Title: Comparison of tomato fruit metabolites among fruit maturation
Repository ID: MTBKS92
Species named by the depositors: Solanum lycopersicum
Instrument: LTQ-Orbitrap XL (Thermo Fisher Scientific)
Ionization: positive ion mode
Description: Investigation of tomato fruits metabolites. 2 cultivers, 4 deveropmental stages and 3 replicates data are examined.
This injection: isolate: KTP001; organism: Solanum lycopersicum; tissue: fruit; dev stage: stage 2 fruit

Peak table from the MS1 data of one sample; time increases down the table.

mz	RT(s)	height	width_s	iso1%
149.953	44	5.9e4	7	-
199.227	44	5.3e4	6	-
198.459	44	5.2e4	31	-
578.294	44	5.0e4	14	-
309.988	44	4.5e4	11	-
578.131	44	3.8e4	17	-
199.234	45	2.5e5	6	-
249.046	45	1.9e5	10	-
190.050	45	1.4e5	9	-
231.035	45	1.4e5	6	-
190.062	45	1.4e5	9	-
190.054	45	1.4e5	9	-
190.046	45	1.4e5	6	-
190.042	45	1.4e5	7	-
190.066	45	1.2e5	9	-
578.193	45	1.2e5	11	-
578.264	45	1.2e5	11	-
190.070	45	1.2e5	11	-
578.278	45	1.2e5	10	-
190.038	45	1.1e5	11	-
198.453	45	1.1e5	4	-
190.034	45	1.1e5	7	-
327.049	45	1.0e5	20	-
122.532	45	9.2e4	6	-
793.810	45	8.9e4	7	-
190.086	45	8.8e4	9	-
190.030	45	8.0e4	9	-
578.150	45	7.7e4	6	-
578.175	45	7.0e4	4	-
140.962	45	7.0e4	5	-
213.024	45	6.9e4	6	-
131.542	45	6.9e4	9	-
263.028	45	6.7e4	5	-
190.026	45	6.6e4	9	-
182.957	45	6.3e4	7	-
346.957	45	6.0e4	7	-
199.252	45	5.4e4	9	-
307.990	45	5.3e4	5	-
796.940	45	4.8e4	9	-
504.298	45	4.7e4	6	-
124.024	45	4.7e4	5	-
199.317	45	4.7e4	7	-
199.218	45	3.9e4	19	-
160.181	46	2.5e5	11	-
327.044	46	1.8e5	12	-
112.112	46	1.3e5	9	-
578.399	46	9.3e4	11	-
578.221	46	8.7e4	9	-
504.320	46	4.0e4	9	-
234.181	49	1.4e5	8	-
429.240	49	1.2e5	7	-
183.959	49	9.4e4	12	-
199.238	53	2.6e5	6	-
327.071	53	2.3e5	8	-
145.049	53	2.3e5	10	-
105.068	53	2.2e5	4	-
249.037	53	1.6e5	9	-
578.414	53	1.5e5	27	-
546.597	53	1.1e5	6	-
190.081	53	1.1e5	18	-
1251.350	53	1.0e5	5	-
578.485	53	1.0e5	8	-
578.474	53	8.8e4	20	-
199.321	53	6.0e4	22	-
199.157	53	5.8e4	28	-
190.100	53	5.8e4	38	-
190.016	53	5.5e4	17	-
190.097	53	5.4e4	20	-
118.085	54	1.9e5	9	-
192.055	54	1.9e5	5	-
475.177	54	1.8e5	5	-
190.088	54	7.5e4	20	-
578.403	54	6.5e4	14	-
129.066	55	2.5e5	8	-
176.103	55	2.3e5	11	-
204.087	55	2.1e5	30	-
276.119	55	1.9e5	9	-
489.193	55	1.9e5	8	-
144.066	55	1.5e5	9	-
543.132	55	1.5e5	8	-
191.103	55	1.5e5	4	-
289.092	55	1.5e5	23	-
462.182	55	1.3e5	6	-
260.053	55	1.3e5	5	-
365.105	55	1.2e5	6	-
159.076	55	1.1e5	12	-
448.166	55	1.1e5	14	-
578.252	55	9.8e4	6	-
147.069	55	9.1e4	12	-
307.043	55	8.2e4	13	-
351.069	55	7.8e4	11	-
190.093	55	7.5e4	22	-
198.451	55	6.7e4	16	-
190.090	55	6.2e4	23	-
658.186	55	6.0e4	15	-
198.449	55	5.4e4	26	-
199.252	55	5.0e4	12	-
279.048	55	4.5e4	15	-
174.076	56	2.1e5	5	-
119.016	56	2.0e5	4	-
327.058	56	1.8e5	9	-
162.076	56	1.8e5	6	-
282.120	56	1.4e5	4	-
118.089	56	1.3e5	5	-
377.048	56	1.2e5	5	-
578.139	56	1.1e5	13	-
147.069	56	9.9e4	7	-
284.099	56	9.2e4	8	-
393.043	56	8.5e4	6	-
168.066	56	8.3e4	7	-
152.071	56	8.3e4	10	-
298.150	56	8.3e4	6	-
309.129	56	8.2e4	6	-
457.074	56	8.1e4	8	-
578.043	56	7.8e4	15	-
301.043	56	7.6e4	6	-
578.464	56	7.3e4	14	-
136.043	56	7.0e4	7	-
138.049	56	7.0e4	10	-
159.051	56	6.7e4	10	-
162.022	56	5.7e4	12	-
199.257	56	5.1e4	22	-
158.081	56	4.8e4	13	-
796.952	56	4.5e4	12	-
131.034	56	4.3e4	19	-
189.999	56	4.3e4	13	-
118.082	56	4.2e4	8	-
154.086	56	4.0e4	13	-
199.238	58	2.2e5	11	-
129.018	58	1.9e5	4	-
190.059	58	1.4e5	22	-
578.351	58	1.3e5	15	-
190.065	58	1.3e5	21	-
190.072	58	1.2e5	22	-
190.076	58	1.1e5	22	-
326.072	58	1.1e5	5	-
190.039	58	1.1e5	21	-
122.027	58	9.7e4	11	-
574.110	58	9.5e4	11	-
157.013	58	9.1e4	4	-
223.118	58	8.0e4	10	-
578.441	58	6.9e4	9	-
198.455	58	5.9e4	11	-
190.020	58	5.9e4	29	-
296.098	58	4.6e4	11	-
190.012	58	4.1e4	26	-
327.087	58	4.1e4	11	-
199.246	58	3.3e4	46	-
327.066	59	1.8e5	8	-
138.091	59	1.7e5	7	-
104.053	59	1.2e5	10	-
578.160	59	1.1e5	9	-
578.204	59	1.1e5	6	-
123.044	59	8.4e4	5	-
578.096	59	6.7e4	16	-
181.071	59	4.7e4	14	-
190.104	59	4.6e4	17	-
190.008	59	4.1e4	9	-
142.086	59	3.9e4	11	-
230.985	60	2.0e5	13	-
498.929	60	1.9e5	6	-
230.978	60	1.3e5	7	-
128.071	60	1.3e5	30	-
231.000	60	1.1e5	7	-
578.271	60	9.2e4	17	-
230.980	60	9.0e4	10	-
524.197	60	8.7e4	11	-
578.237	60	8.6e4	14	-
131.090	60	7.5e4	8	-
841.045	60	7.0e4	8	-
767.158	60	4.7e4	10	-
653.000	60	4.3e4	9	-
190.125	60	4.1e4	10	-
407.031	61	2.0e5	9	-
578.301	61	1.1e5	8	-
332.074	61	9.4e4	7	-
599.058	61	9.0e4	11	-
578.383	61	8.7e4	15	-
690.956	61	8.2e4	6	-
192.055	61	7.2e4	10	-
230.975	61	7.1e4	9	-
103.058	61	5.8e4	16	-
165.052	61	3.5e4	6	-
146.081	62	2.1e5	31	-
327.080	62	1.6e5	5	-
803.089	62	1.1e5	8	-
578.148	62	9.2e4	6	-
131.047	62	6.2e4	13	-
429.240	62	5.1e4	14	-
501.691	62	4.0e4	8	-
276.108	62	3.4e4	7	-
199.241	64	1.3e5	7	-
578.031	64	7.2e4	10	-
578.108	64	5.8e4	20	-
397.065	64	4.1e4	14	-
284.018	64	3.2e4	23	-
557.120	65	1.1e5	14	-
578.182	65	8.8e4	16	-
259.081	65	7.2e4	18	-
175.108	65	6.2e4	6	-
206.026	65	5.3e4	15	-
335.074	65	3.4e4	8	-
176.092	66	1.4e5	15	-
575.131	66	1.0e5	13	22
326.116	66	9.4e4	21	-
312.165	66	5.0e4	9	-
552.177	66	4.7e4	10	-
307.102	66	4.6e4	20	-
179.070	66	3.4e4	25	-
474.218	67	1.7e5	10	-
261.037	67	4.0e4	15	-
603.072	68	6.9e4	13	-
226.011	68	6.6e4	9	-
619.044	68	6.4e4	14	-
302.039	68	5.7e4	12	-
607.080	68	4.5e4	8	-
187.126	68	4.4e4	29	-
282.087	68	3.7e4	10	-
349.025	68	3.2e4	12	-
126.055	69	8.8e4	78	-
110.060	69	5.2e4	12	-
337.062	69	5.1e4	12	-
200.044	69	3.5e4	7	-
591.108	69	3.5e4	12	-
577.905	69	3.5e4	13	-
362.057	69	3.3e4	18	-
195.088	73	2.4e5	16	-
427.017	73	1.4e5	12	-
397.056	73	7.2e4	8	-
810.415	73	4.8e4	15	53
369.011	73	4.3e4	7	-
141.018	74	2.2e5	7	-
340.124	74	1.9e5	10	-
296.058	74	5.3e4	14	-
325.043	74	4.4e4	11	-
215.128	74	4.4e4	8	-
578.127	74	4.3e4	11	-
214.995	74	4.2e4	5	-
181.122	74	3.9e4	11	-
157.086	74	3.6e4	19	-
153.091	74	3.5e4	18	-
171.102	75	7.9e4	14	-
129.055	75	6.7e4	32	-
662.214	75	4.6e4	5	-
382.029	75	4.0e4	21	-
204.123	75	3.8e4	6	-
112.051	77	2.1e5	5	-
238.092	77	1.8e5	5	-
244.093	77	1.6e5	5	-
109.028	77	8.2e4	22	-
339.092	77	4.3e4	10	-
211.133	77	3.3e4	17	-
111.008	78	2.0e5	4	-
104.053	78	2.0e5	5	-
263.087	78	1.5e5	6	-
256.129	78	1.5e5	7	-
162.022	78	1.3e5	6	-
250.038	78	1.3e5	5	-
321.093	78	1.2e5	5	-
372.114	78	1.2e5	5	-
276.108	78	1.0e5	4	-
233.059	78	9.7e4	4	-
152.054	78	9.4e4	4	-
172.060	78	8.7e4	4	-
594.115	78	7.8e4	5	-
274.092	78	7.6e4	5	-
123.055	78	6.2e4	12	-
168.066	78	4.4e4	12	-
393.043	78	4.1e4	5	-
578.358	78	3.5e4	9	-
162.076	79	2.2e5	5	-
332.134	79	1.5e5	5	-
327.051	79	1.2e5	7	-
188.092	79	1.2e5	9	-
154.086	79	1.1e5	5	-
152.071	79	1.1e5	7	-
364.065	79	8.2e4	6	-
578.149	79	7.1e4	9	-
137.060	79	6.6e4	5	-
578.032	79	6.2e4	4	-
578.014	79	5.6e4	10	-
578.097	79	5.3e4	17	-
117.055	79	4.3e4	31	-
404.035	79	4.0e4	5	-
107.070	79	3.3e4	19	-
423.017	80	2.1e5	9	-
599.058	80	1.7e5	10	24
308.021	80	1.3e5	9	-
232.994	80	1.2e5	10	-
210.066	80	8.1e4	4	-
631.008	80	7.8e4	6	-
186.076	80	3.9e4	15	-
292.103	80	3.3e4	10	-
407.031	82	1.7e5	10	-
615.035	82	1.4e5	7	-
212.008	82	8.5e4	15	-
807.062	82	4.2e4	6	-
601.047	82	4.0e4	12	-
115.075	82	3.8e4	16	-
791.085	82	3.2e4	6	-
238.071	83	6.8e4	15	-
111.044	83	6.7e4	16	-
166.072	83	6.4e4	5	-
578.525	83	5.6e4	12	-
423.008	83	5.4e4	9	-
587.094	83	5.3e4	9	-
619.044	83	4.9e4	6	-
314.144	83	4.3e4	10	-
578.299	83	4.1e4	29	-
125.096	83	3.3e4	52	-
245.077	84	1.9e5	6	-
176.055	84	9.5e4	10	-
268.946	84	7.1e4	9	-
158.045	84	5.1e4	12	-
474.218	85	1.8e5	16	23
327.057	85	1.3e5	15	-
663.843	85	6.0e4	6	-
428.213	85	5.7e4	12	-
198.448	85	5.3e4	17	-
318.191	85	4.4e4	28	-
199.238	86	1.6e5	25	-
134.109	86	1.1e5	12	-
327.061	86	1.1e5	8	-
578.181	86	1.0e5	11	-
578.217	86	8.8e4	17	-
312.165	86	8.1e4	13	-
322.107	86	8.0e4	9	-
398.202	86	5.7e4	6	-
392.287	86	5.6e4	12	-
658.184	86	4.2e4	18	-
131.750	86	3.4e4	11	-
199.236	88	1.3e5	14	-
287.980	88	8.5e4	19	-
294.155	88	8.3e4	9	-
226.011	88	7.9e4	11	-
578.354	88	7.7e4	11	-
276.144	88	4.8e4	12	-
119.049	89	2.3e5	8	-
133.099	89	2.3e5	12	-
374.108	89	2.3e5	8	-
188.055	89	1.4e5	9	-
578.168	89	1.2e5	7	-
319.150	89	1.0e5	8	-
190.058	89	8.7e4	25	-
170.045	89	8.0e4	7	-
190.035	89	7.1e4	34	-
277.092	89	6.7e4	13	-
369.129	89	5.6e4	6	-
578.321	89	5.5e4	7	-
577.943	89	5.4e4	9	-
796.952	89	3.6e4	31	-
335.809	89	3.5e4	19	-
524.197	90	1.6e5	8	35
327.052	90	1.6e5	8	-
578.425	90	8.7e4	11	-
183.078	90	8.6e4	6	-
578.249	90	8.0e4	6	-
190.080	90	7.5e4	25	-
457.072	90	5.8e4	18	-
198.444	90	4.6e4	17	-
793.794	90	4.2e4	17	-
603.072	90	3.6e4	18	-
1488.979	90	3.4e4	6	-
366.133	90	3.2e4	11	-
327.046	91	8.9e4	8	-
578.482	91	6.3e4	11	-
578.378	91	6.1e4	11	-
182.074	91	6.0e4	6	-
182.090	91	4.4e4	7	-
793.771	91	4.1e4	13	-
133.103	91	4.0e4	15	-
362.144	91	3.5e4	9	-
206.102	92	1.9e5	8	-
130.086	92	1.5e5	10	-
307.186	92	7.8e4	7	-
198.451	92	5.7e4	13	-
578.225	92	5.1e4	17	-
214.048	92	3.7e4	7	-
607.265	92	3.7e4	59	-
392.228	92	3.3e4	11	-
276.108	93	1.4e5	8	-
578.340	93	8.5e4	11	-
332.074	93	5.0e4	7	-
395.067	93	4.4e4	25	-
278.087	93	4.1e4	6	-
186.076	93	3.9e4	15	-
198.441	93	3.8e4	12	-
397.056	95	6.6e4	19	-
327.072	95	5.4e4	30	-
578.062	95	4.7e4	7	-
241.155	96	1.1e5	19	-
139.050	96	8.4e4	10	-
362.086	96	8.3e4	8	-
427.017	96	7.4e4	36	-
237.087	96	4.7e4	13	-
577.893	96	4.7e4	10	-
314.092	96	3.3e4	11	-
166.072	97	6.5e4	8	-
578.080	97	3.8e4	17	-
578.102	97	3.6e4	14	-
